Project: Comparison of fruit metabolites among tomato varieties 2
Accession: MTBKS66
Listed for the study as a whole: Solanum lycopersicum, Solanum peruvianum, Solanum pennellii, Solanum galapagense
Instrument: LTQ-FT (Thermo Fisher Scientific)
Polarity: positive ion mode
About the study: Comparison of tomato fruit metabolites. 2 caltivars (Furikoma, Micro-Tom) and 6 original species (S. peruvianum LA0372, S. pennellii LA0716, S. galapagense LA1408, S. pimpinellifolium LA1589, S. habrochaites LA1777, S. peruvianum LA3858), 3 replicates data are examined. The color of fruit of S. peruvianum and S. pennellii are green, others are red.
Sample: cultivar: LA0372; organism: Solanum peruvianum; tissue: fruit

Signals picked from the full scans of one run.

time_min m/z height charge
6.97 154.086 3.1e4 -
7.06 249.206 5.9e4 -
7.08 190.071 1.6e4 -
7.11 381.078 2.1e4 -
7.11 115.087 1.7e4 -
7.17 609.307 9.8e3 -
7.19 195.087 2.2e4 -
7.19 198.185 1.9e4 -
7.30 383.144 3.3e4 -
7.30 213.097 1.7e4 -
7.30 1495.762 1.3e4 -
7.32 1102.695 3.8e4 -
7.32 252.217 1.7e4 -
7.32 376.029 1.0e4 -
7.35 818.408 1.6e4 -
7.37 207.159 1.4e4 -
7.37 250.209 1.2e4 -
7.40 611.286 2.6e4 -
7.43 308.000 1.2e4 -
7.45 177.039 1.7e4 -
7.45 213.097 1.2e4 -
7.45 810.876 1.1e4 -
7.48 340.123 1.9e4 -
7.48 309.997 1.3e4 -
7.48 324.206 1.3e4 -
7.53 379.038 5.1e4 -
7.53 294.263 3.9e4 -
7.53 785.309 1.4e4 -
7.56 377.041 5.0e4 -
7.56 286.103 1.6e4 -
7.58 230.990 6.8e4 -
7.58 266.232 2.4e4 -
7.58 552.176 9.0e3 -
7.58 376.131 6.0e3 -
7.61 115.087 1.3e4 -
7.61 329.006 1.2e4 -
7.66 245.077 2.1e4 -
7.69 438.980 3.7e4 -
7.69 391.284 1.4e4 -
7.69 238.092 1.1e4 -
7.69 378.042 7.2e3 -
7.71 234.061 3.8e4 -
7.71 906.426 2.6e4 1
7.71 198.185 1.4e4 -
7.74 423.016 5.4e4 -
7.74 402.087 4.5e4 -
7.74 631.006 1.6e4 -
7.74 308.000 1.5e4 -
7.74 610.261 8.4e3 -
7.74 380.036 6.3e3 -
7.77 381.035 1.8e4 -
7.77 407.043 8.6e3 -
7.77 236.164 7.8e3 -
7.77 609.298 6.3e3 -
7.80 409.019 4.8e4 -
7.80 195.088 2.4e4 -
7.80 404.034 2.1e4 -
7.80 193.034 1.8e4 -
7.80 601.045 1.6e4 -
7.80 500.047 1.5e4 -
7.80 207.159 1.2e4 -
7.80 610.294 7.8e3 -
7.83 245.077 1.7e4 -
7.83 385.061 1.6e4 -
7.83 1002.940 1.4e4 -
7.86 801.306 1.4e4 -
7.86 619.055 1.3e4 -
7.86 437.972 1.1e4 -
7.88 1101.692 5.3e4 -
7.88 218.066 2.7e4 -
7.91 234.061 4.3e4 -
7.91 906.927 2.5e4 -
7.91 193.034 1.8e4 -
7.91 1101.659 7.9e3 -
7.91 396.036 7.8e3 -
7.94 402.087 3.5e4 -
7.94 236.184 2.7e4 -
7.94 177.039 1.6e4 -
7.94 204.087 1.5e4 -
7.94 324.207 1.2e4 -
7.97 163.060 1.5e4 -
7.97 211.064 6.9e3 -
7.97 407.031 6.0e3 -
8.00 802.309 5.8e3 -
8.00 410.022 4.7e3 -
8.02 218.066 2.8e4 -
8.05 625.274 7.4e3 -
8.08 1495.756 1.0e4 -
8.13 207.159 1.1e4 -
8.13 376.045 5.7e3 -
8.16 224.186 9.4e3 -
8.16 279.159 6.8e3 -
8.19 294.264 3.1e4 -
8.21 377.041 5.4e4 -
8.21 230.990 5.1e4 -
8.21 195.088 2.6e4 -
8.21 329.006 8.4e3 -
8.27 540.946 2.1e4 -
8.27 204.087 1.6e4 -
8.27 1101.651 5.5e3 -
8.29 177.039 2.4e4 -
8.29 610.273 2.1e4 -
8.29 380.042 6.7e3 -
8.29 380.037 6.4e3 -
8.29 585.050 4.7e3 -
8.29 1101.632 4.4e3 -
8.32 210.061 4.4e4 -
8.32 339.092 5.1e3 -
8.35 249.206 5.2e4 -
8.35 378.039 1.9e4 -
8.35 308.000 1.2e4 -
8.35 339.155 1.2e4 -
8.35 1119.722 7.9e3 -
8.35 907.930 7.1e3 -
8.35 810.932 5.8e3 -
8.37 159.113 7.1e3 -
8.37 279.159 6.9e3 -
8.40 609.298 7.4e3 -
8.43 391.284 1.1e4 -
8.43 361.053 6.7e3 -
8.46 379.038 4.7e4 -
8.46 340.124 2.2e4 -
8.49 612.208 6.5e3 -
8.49 610.210 5.0e3 -
8.51 177.039 2.5e4 -
8.60 308.091 2.0e4 -
8.60 376.041 1.9e4 -
8.60 252.217 1.1e4 -
8.63 210.061 2.5e4 -
8.63 305.087 7.3e3 -
8.66 409.019 1.1e4 -
8.71 236.184 3.0e4 -
8.71 177.039 2.4e4 -
8.71 198.185 1.5e4 -
8.71 377.036 3.9e3 -
8.74 235.178 1.1e4 -
8.74 245.077 9.2e3 -
8.74 250.209 7.9e3 -
8.74 786.314 6.5e3 -
8.74 236.164 6.5e3 -
8.77 252.216 1.1e4 -
8.77 380.042 5.4e3 -
8.80 308.091 2.5e4 -
8.80 195.088 2.2e4 -
8.80 207.159 9.0e3 -
8.82 541.280 9.9e3 -
8.85 206.066 1.1e4 -
8.88 378.043 4.7e3 -
8.91 177.039 3.1e4 -
8.91 236.184 2.9e4 -
8.91 210.061 1.7e4 -
8.91 198.185 1.2e4 -
8.91 309.997 1.2e4 -
8.93 249.206 4.4e4 -
8.96 294.264 3.6e4 -
8.96 625.275 4.4e3 -
8.99 218.066 5.5e4 -
8.99 195.088 2.2e4 -
9.02 230.990 1.8e4 -
9.02 204.087 1.2e4 -
9.02 353.071 9.0e3 -
9.05 380.036 7.4e3 -
9.08 177.039 3.4e4 -
9.08 393.024 6.8e3 -
9.08 339.092 4.4e3 -
9.10 785.311 1.4e4 1
9.13 294.264 3.8e4 -
9.13 198.185 1.3e4 -
9.13 163.060 8.9e3 -
9.16 236.184 2.8e4 -
9.16 587.066 4.6e3 -
9.19 218.066 5.4e4 -
9.19 195.088 2.0e4 -
9.19 324.207 1.3e4 -
9.19 162.076 8.0e3 -
9.21 249.206 4.4e4 1
9.21 230.990 1.5e4 -
9.24 236.184 2.9e4 -
9.24 266.232 2.7e4 -
9.27 204.087 1.1e4 -
9.27 143.118 8.1e3 -
9.27 380.042 5.7e3 -
9.30 295.267 7.6e3 -
9.33 551.351 9.2e3 -
9.35 236.184 2.9e4 -
9.35 811.917 2.6e4 -
9.35 210.061 1.3e4 -
9.35 252.217 1.2e4 -
9.43 382.029 1.2e4 -
9.46 163.060 7.1e3 -
9.46 236.178 3.6e3 -
9.49 198.185 1.4e4 -
9.54 249.206 3.4e4 -
9.60 294.264 3.1e4 -
9.60 818.912 1.2e4 -
9.60 210.061 9.9e3 -
9.60 810.432 8.2e3 -
9.63 198.185 1.3e4 -
9.63 610.211 7.4e3 -
9.63 143.118 6.8e3 -
9.63 377.046 3.1e3 -
9.65 612.207 8.6e3 -
9.71 235.178 1.0e4 -
9.71 207.159 9.8e3 -
9.77 195.088 2.1e4 -
9.77 469.353 1.6e4 -
9.77 198.185 1.3e4 -
9.77 1119.723 9.1e3 -
9.77 1146.750 8.6e3 -
9.77 755.062 6.0e3 -
9.77 229.143 4.5e3 -
9.79 287.222 9.2e3 -
9.79 236.114 3.2e3 -
9.79 294.260 2.3e3 -
9.82 541.281 5.3e3 -
9.85 198.097 4.8e3 -
9.88 812.417 9.0e3 -
9.88 753.064 7.7e3 -
9.90 256.081 1.9e4 -
9.90 325.113 1.2e4 -
9.90 380.036 5.1e3 -
9.93 324.207 1.2e4 -
9.93 204.087 9.2e3 -
9.93 163.060 8.9e3 -
9.93 553.261 6.6e3 -
9.93 380.042 4.4e3 -
9.96 244.093 3.6e4 -
9.96 176.013 3.7e3 -
9.99 308.000 9.9e3 -
10.01 339.092 6.9e4 -
10.01 266.232 2.5e4 -
10.01 198.185 1.6e4 -
10.01 1101.628 8.8e3 -
10.04 500.118 6.3e4 -
10.04 143.118 8.5e3 -
10.04 1101.657 7.5e3 -
10.04 235.161 4.5e3 -
10.07 234.060 4.4e4 -
10.07 311.994 5.6e3 -
10.10 195.088 2.0e4 -
10.10 198.185 1.5e4 -
10.13 238.092 2.1e4 -
10.13 1103.699 1.5e4 -
10.16 769.114 3.3e4 -
10.16 596.061 3.3e4 -
10.16 404.034 3.0e4 -
10.16 423.017 3.0e4 -
10.16 786.140 2.0e4 -
10.16 577.087 1.8e4 -
10.16 692.074 1.5e4 -
10.16 1102.661 5.4e3 -
10.19 230.990 4.7e4 -
10.19 500.048 3.9e4 2
10.19 437.972 1.7e4 -
10.19 631.007 1.6e4 -
10.19 407.043 1.3e4 -
10.19 1002.939 1.1e4 -
10.19 604.046 7.8e3 -
10.19 407.030 6.8e3 -
10.22 249.206 4.4e4 -
10.22 601.046 2.1e4 -
10.22 801.306 1.9e4 1
10.22 308.000 1.2e4 -
10.22 599.057 1.2e4 -
10.25 409.019 4.9e4 1
10.25 438.980 2.9e4 -
10.25 619.056 1.0e4 -
10.25 823.035 8.2e3 -
10.25 378.042 5.8e3 -
10.28 906.427 2.6e4 2
10.28 256.129 2.2e4 -
10.28 308.021 1.7e4 -
10.28 1002.439 1.0e4 -
10.28 143.118 9.1e3 -
10.28 239.112 8.8e3 -
10.28 377.035 5.9e3 -
10.31 195.088 1.9e4 -
10.34 379.038 4.4e4 -
10.34 162.076 9.1e3 -
10.37 376.045 5.0e3 -
10.37 249.202 3.8e3 -
10.40 195.113 2.7e4 -
10.40 154.086 2.7e4 -
10.40 309.997 1.2e4 -
10.40 279.159 7.2e3 -
10.42 469.353 1.2e4 -
10.45 477.207 3.3e4 -
10.45 294.264 2.9e4 -
10.45 324.129 1.7e4 -
10.45 341.155 1.3e4 -
10.45 369.186 9.6e3 -
10.48 249.206 3.7e4 -
10.48 324.207 1.3e4 -
10.48 810.932 8.1e3 -
10.50 810.376 1.3e4 -
10.50 541.279 8.1e3 -
10.50 163.060 7.8e3 -
10.50 236.164 5.3e3 -
10.56 811.436 5.9e3 -
10.56 755.062 4.4e3 -
10.62 249.206 3.8e4 -
10.62 324.207 8.9e3 -
10.65 195.088 1.9e4 -
10.65 204.087 9.5e3 -
10.65 224.185 7.4e3 -
10.65 332.133 6.8e3 -
10.67 162.076 2.8e4 -
10.67 172.170 5.2e3 -
10.73 236.184 2.5e4 -
10.73 206.065 4.0e3 -
10.75 206.066 3.0e4 -
10.75 308.000 8.9e3 -
10.75 1139.651 7.9e3 -
10.75 610.200 4.0e3 -
10.78 811.917 3.0e4 -
10.78 294.264 2.7e4 -
10.78 235.178 1.2e4 -
10.78 206.103 5.7e3 -
10.81 236.184 2.8e4 -
10.81 541.281 1.3e4 -
10.84 287.221 8.5e3 -
10.84 551.852 7.1e3 -
10.84 610.350 4.2e3 -
10.87 284.099 1.5e4 -
10.87 171.076 8.1e3 -
10.90 172.169 4.7e3 -
10.90 267.236 4.1e3 -
10.93 810.879 1.1e4 -
10.99 294.264 2.9e4 -
10.99 339.092 1.4e4 -
10.99 470.356 5.8e3 -
10.99 195.087 3.6e3 -
11.02 344.134 1.5e4 -
11.05 249.206 3.6e4 -
11.05 753.064 7.2e3 -
11.11 810.932 6.4e3 -
11.11 172.169 3.0e3 -
11.14 811.380 5.9e3 -
11.14 380.042 5.1e3 -
11.17 249.206 3.6e4 -
11.17 307.083 1.6e4 -
11.17 391.284 1.2e4 -
11.17 204.087 8.3e3 -
11.17 344.091 7.7e3 -
11.17 834.405 5.3e3 -
11.20 176.055 2.0e4 -
11.20 751.067 4.1e3 -
11.23 193.082 7.0e3 -
11.23 224.186 6.1e3 -
11.23 1140.655 5.4e3 -
11.23 236.164 5.2e3 -
11.26 818.410 1.6e4 -
11.26 324.207 1.2e4 -
11.26 810.445 3.0e3 -
11.30 551.351 1.1e4 -
11.33 195.088 2.1e4 -
11.33 176.055 1.7e4 -
11.39 249.206 3.4e4 -
11.39 382.029 1.2e4 -
11.45 470.357 7.9e3 -
11.45 207.159 7.5e3 -
11.45 224.186 7.1e3 -
11.45 267.236 4.6e3 -
11.48 308.000 1.2e4 -
11.51 1147.753 4.7e3 -
11.54 469.353 2.2e4 -
11.54 284.099 2.1e4 -
11.54 198.185 1.4e4 -
11.54 309.997 1.2e4 -
11.54 810.879 1.1e4 -
11.54 819.413 6.9e3 -
11.57 300.144 3.2e4 -
11.57 188.056 2.5e4 -
11.57 1119.722 1.1e4 -
11.57 541.280 1.0e4 -
11.57 142.097 7.5e3 -
11.60 195.088 2.0e4 -
11.60 279.159 6.8e3 -
11.60 376.045 4.9e3 -
11.63 376.041 1.7e4 -
11.63 609.298 6.6e3 -
11.66 286.103 5.6e4 -
11.66 249.206 3.8e4 -
11.66 205.082 2.0e4 -
11.66 540.603 5.7e3 -
11.66 377.035 3.1e3 -
11.69 176.055 2.1e4 -
11.72 432.124 5.0e4 -
11.72 284.099 2.4e4 -
11.72 142.097 7.5e3 -
11.72 239.212 7.0e3 -
11.75 1139.646 5.5e3 -
11.78 176.055 6.9e4 -
11.78 511.176 1.5e4 -
11.78 143.118 8.3e3 -
11.78 380.130 6.4e3 -
11.80 173.128 3.9e4 -
11.80 380.036 4.0e3 -
11.83 319.150 2.3e4 -
11.83 193.082 1.2e4 -
